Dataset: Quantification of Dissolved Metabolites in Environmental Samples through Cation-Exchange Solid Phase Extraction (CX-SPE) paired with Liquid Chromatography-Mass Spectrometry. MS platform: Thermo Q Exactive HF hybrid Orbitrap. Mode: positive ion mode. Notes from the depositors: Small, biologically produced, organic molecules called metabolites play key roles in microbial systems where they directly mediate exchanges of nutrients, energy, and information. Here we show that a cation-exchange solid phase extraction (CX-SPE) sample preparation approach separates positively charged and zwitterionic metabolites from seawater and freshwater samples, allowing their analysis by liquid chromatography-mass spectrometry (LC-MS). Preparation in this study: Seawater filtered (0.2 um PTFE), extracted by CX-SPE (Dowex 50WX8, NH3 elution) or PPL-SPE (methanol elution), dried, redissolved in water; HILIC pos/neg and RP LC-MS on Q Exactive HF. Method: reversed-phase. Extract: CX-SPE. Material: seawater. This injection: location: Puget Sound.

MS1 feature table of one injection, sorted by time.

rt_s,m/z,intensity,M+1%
659,269.190,1.3e5,-
659,329.211,1.1e5,27
659,94.546,1.3e5,-
660,95.050,1.9e5,-
660,102.092,1.6e5,-
660,388.270,2.6e5,21
660,311.256,9.4e4,-
661,279.232,2.3e5,19
661,251.131,8.1e4,-
661,173.133,3.2e5,16
661,231.625,3.2e5,23
661,255.211,2.9e5,22
661,467.223,2.6e5,29
661,230.618,1.5e5,33
661,462.244,1.4e5,31
661,124.041,1.1e5,-
661,393.225,9.7e4,-
661,299.201,9.1e4,-
661,325.238,7.8e4,-
661,301.217,7.2e4,-
661,424.180,6.9e4,-
662,188.564,3.0e5,-
662,208.623,2.2e5,41
662,211.112,9.6e4,-
662,210.104,8.3e4,-
662,421.217,8.0e4,36
662,91.030,1.3e5,-
662,94.546,1.2e5,-
663,496.307,6.5e4,-
663,330.337,1.4e5,23
663,393.305,1.2e5,27
663,414.304,9.4e4,-
664,102.092,1.5e5,-
664,116.015,1.3e5,-
666,111.021,4.6e5,-
666,124.041,1.1e5,-
666,102.028,8.7e4,-
667,102.092,1.5e5,-
668,408.254,3.2e5,-
668,452.280,1.7e5,-
668,126.542,6.6e4,-
669,102.041,8.2e4,-
669,409.257,1.0e5,-
669,102.028,9.4e4,-
669,124.041,1.1e5,-
671,101.980,6.7e4,-
671,307.294,1.7e5,-
671,209.043,2.6e5,-
672,364.228,2.2e5,32
673,111.021,3.9e5,-
673,299.259,3.0e5,23
674,414.304,1.0e5,22
675,91.030,1.4e5,-
675,301.217,1.9e5,24
675,496.422,8.0e4,-
675,95.050,1.9e5,-
676,102.092,1.6e5,-
676,143.011,2.9e5,-
677,103.032,2.4e5,-
677,452.395,1.5e5,26
677,288.939,8.6e4,-
678,276.914,1.5e5,-
678,111.021,4.0e5,-
679,247.133,1.1e5,-
679,408.369,2.2e5,25
679,395.241,1.5e5,20
680,364.343,1.7e5,17
681,296.971,3.3e5,-
681,181.048,1.7e5,-
681,196.017,4.7e5,-
681,124.042,1.1e5,-
681,348.290,1.3e5,33
681,320.259,1.2e5,-
682,303.232,4.0e5,22
682,327.254,3.5e5,24
682,305.248,7.9e4,-
682,102.028,7.9e4,-
683,425.216,8.2e4,-
683,403.233,2.3e5,22
683,448.291,8.0e4,-
684,111.021,4.3e5,-
684,340.264,2.2e5,24
687,188.564,2.6e5,12
687,257.227,1.3e5,19
687,209.077,1.1e5,-
687,102.027,7.6e4,-
688,281.248,7.6e4,-
688,331.285,1.2e5,26
689,246.660,3.1e5,26
689,226.146,2.4e5,26
689,415.237,8.5e4,-
689,95.050,1.7e5,-
690,94.546,1.2e5,-
690,140.015,9.6e4,-
691,102.092,1.7e5,-
691,124.041,1.1e5,-
692,188.564,2.7e5,-
692,280.264,9.0e4,-
692,102.092,1.5e5,-
694,94.547,1.1e5,-
